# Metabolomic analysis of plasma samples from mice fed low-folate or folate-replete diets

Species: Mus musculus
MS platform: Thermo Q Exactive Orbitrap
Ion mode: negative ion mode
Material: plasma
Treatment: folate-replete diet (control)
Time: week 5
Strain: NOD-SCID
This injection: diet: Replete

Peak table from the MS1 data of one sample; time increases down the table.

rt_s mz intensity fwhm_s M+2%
669 236.911 1.0e5 22 -
669 408.880 1.0e5 18 -
669 348.913 7.6e4 21 -
669 391.869 4.4e4 19 -
669 295.881 3.5e4 19 -
669 240.890 3.4e4 46 -
669 456.847 3.1e4 20 -
669 432.824 2.5e4 17 -
670 294.881 2.0e5 20 -
670 125.900 1.7e5 22 -
670 372.859 1.4e5 15 -
670 254.921 8.4e4 38 -
670 426.891 4.4e4 19 -
670 468.847 4.2e4 19 -
670 486.857 4.0e4 18 -
670 307.996 3.4e4 54 -
670 203.068 2.5e4 8 -
670 216.136 2.3e4 17 -
672 224.916 9.9e4 80 -
672 175.947 8.0e4 38 -
672 307.152 3.7e4 14 -
672 209.031 2.5e4 15 -
672 254.104 2.3e4 43 -
673 258.992 5.3e4 13 -
673 258.904 4.5e4 83 -
673 270.935 3.9e4 18 -
673 400.863 3.3e4 15 -
673 243.088 2.5e4 73 -
673 461.161 2.3e4 14 -
673 231.088 2.1e4 68 -
674 314.889 8.1e4 36 -
674 214.940 7.2e4 45 -
674 392.866 3.5e4 23 -
674 230.997 2.5e4 11 -
675 261.008 9.8e4 14 -
675 376.855 3.6e4 32 -
675 373.858 3.1e4 28 -
676 439.097 3.0e4 8 -
678 421.067 7.0e4 14 -
678 236.922 5.5e4 78 -
678 296.889 2.4e4 44 -
679 388.967 7.8e4 13 -
679 289.116 3.3e4 8 -
679 311.170 2.6e4 42 -
680 203.104 5.6e4 12 -
680 232.131 3.5e4 15 -
680 157.012 3.4e4 15 -
680 229.047 3.2e4 19 -
680 466.944 2.3e4 8 -
681 310.989 6.6e4 12 -
681 317.100 2.6e4 11 -
681 278.878 2.2e4 41 -
682 228.997 8.6e4 13 -
682 152.987 8.6e4 12 -
682 182.997 5.8e4 11 -
682 239.004 4.2e4 9 -
682 136.992 3.0e4 74 -
682 174.919 2.7e4 69 -
682 195.906 2.1e4 30 -
683 189.052 8.0e4 14 -
685 467.142 4.3e4 38 -
685 403.148 4.2e4 11 -
685 334.874 2.9e4 58 -
685 430.837 2.8e4 68 -
685 356.100 2.2e4 7 -
685 214.928 2.2e4 32 -
686 264.909 4.0e4 71 -
686 262.964 3.0e4 13 -
686 235.954 2.5e4 67 -
686 104.036 2.3e4 13 -
686 340.942 2.2e4 12 -
687 200.901 2.8e4 80 -
687 274.879 2.6e4 90 -
687 325.185 2.4e4 39 -
687 289.105 2.2e4 8 -
687 176.020 2.2e4 9 -
688 201.136 4.4e4 17 -
688 225.008 3.1e4 7 -
688 307.081 2.4e4 35 -
689 210.932 6.6e4 67 -
689 371.869 3.3e4 40 -
689 269.104 2.4e4 71 -
689 97.030 2.4e4 68 -
691 310.903 2.2e5 67 -
691 208.935 1.5e5 68 -
691 286.913 7.5e4 67 -
691 132.031 5.6e4 12 -
691 414.877 4.3e4 45 -
691 120.997 3.2e4 50 -
691 185.046 2.5e4 74 -
691 219.136 2.5e4 18 -
692 343.065 3.6e4 36 -
692 288.910 3.1e4 64 -
692 475.843 2.5e4 27 -
692 164.036 2.2e4 70 -
693 429.089 1.5e5 10 -
693 469.046 5.0e4 13 -
693 887.566 3.4e4 71 -
693 175.037 2.8e4 10 -
693 235.122 2.5e4 140 -
693 397.866 2.5e4 61 -
693 236.174 2.2e4 63 -
693 139.077 2.1e4 77 -
694 428.086 2.1e5 11 -
694 447.064 1.2e5 11 -
694 303.084 1.0e5 10 -
694 432.093 3.6e4 10 -
694 352.860 2.4e4 64 -
694 395.870 2.2e4 70 -
695 184.986 2.0e5 20 -
695 285.074 4.4e4 12 -
695 215.057 4.4e4 49 -
695 313.932 3.6e4 67 -
695 300.904 2.8e4 70 -
695 450.067 2.7e4 8 -
697 885.557 1.5e5 70 -
697 370.870 9.1e4 67 -
697 203.057 4.3e4 31 -
697 226.942 3.7e4 11 -
697 213.986 3.3e4 10 -
699 275.089 1.7e5 11 -
700 311.902 4.1e4 64 -
700 206.968 3.1e4 17 -
700 390.042 2.7e4 8 -
701 302.148 1.3e5 11 -
701 90.019 5.6e4 23 -
701 324.130 2.5e4 10 -
703 886.561 7.4e4 70 -
703 296.123 5.7e4 12 -
704 351.058 1.3e5 11 -
704 176.930 2.6e4 35 -
704 254.104 2.5e4 38 -
705 312.900 2.9e4 64 -
705 289.069 2.9e4 8 -
705 150.939 2.4e4 63 -
706 252.984 1.9e5 10 -
706 118.999 2.9e4 11 -
706 209.031 2.4e4 13 -
707 330.961 7.5e4 11 -
707 170.992 3.3e4 10 -
709 260.125 6.3e4 11 -
709 251.987 5.0e4 11 -
709 139.040 2.1e4 17 -
710 290.030 2.5e4 54 -
711 125.900 1.6e5 35 -
711 146.046 5.3e4 11 -
711 206.951 4.8e4 68 -
711 328.157 2.7e4 60 -
713 381.204 2.9e4 67 -
713 325.185 2.4e4 27 -
714 156.956 5.8e4 61 -
714 140.966 4.9e4 61 -
714 231.010 2.9e4 10 -
716 280.904 6.9e4 55 -
716 79.957 4.9e4 19 -
716 234.933 3.3e4 61 -
716 268.953 2.8e4 10 -
716 254.907 2.7e4 38 -
716 120.013 2.7e4 63 -
716 482.940 2.3e4 12 -
717 221.952 6.5e4 12 -
717 200.969 3.2e4 14 -
717 342.136 2.3e4 76 -
717 178.935 2.1e4 58 -
718 205.036 9.8e4 11 -
718 136.008 6.0e4 13 -
718 252.979 5.5e4 10 -
718 112.938 3.8e4 11 -
718 168.982 3.7e4 13 -
718 205.973 3.1e4 14 -
718 386.183 2.5e4 75 -
719 244.906 4.2e4 51 -
719 436.859 2.7e4 38 -
720 194.941 1.2e5 66 -
720 156.952 2.9e4 43 -
720 152.972 2.5e4 67 -
720 172.966 2.2e4 36 -
720 219.941 2.1e4 33 -
722 204.914 7.4e4 64 -
722 166.976 6.4e4 12 -
722 275.936 2.7e4 76 -
722 138.942 2.6e4 76 -
722 236.024 2.5e4 10 -
723 78.959 1.5e5 17 -
723 617.156 1.1e5 13 -
723 244.953 2.6e4 8 -
724 305.070 8.5e4 12 -
724 614.152 5.6e4 11 -
724 380.863 3.7e4 32 -
725 633.131 8.3e4 12 -
725 140.979 6.9e4 51 -
725 308.073 3.7e4 11 -
725 677.096 3.0e4 12 -
725 420.856 2.8e4 27 -
725 145.099 2.7e4 24 -
725 380.906 2.6e4 55 -
725 136.937 2.3e4 66 -
726 328.926 6.7e4 49 -
726 655.113 5.0e4 12 -
726 639.138 2.7e4 11 -
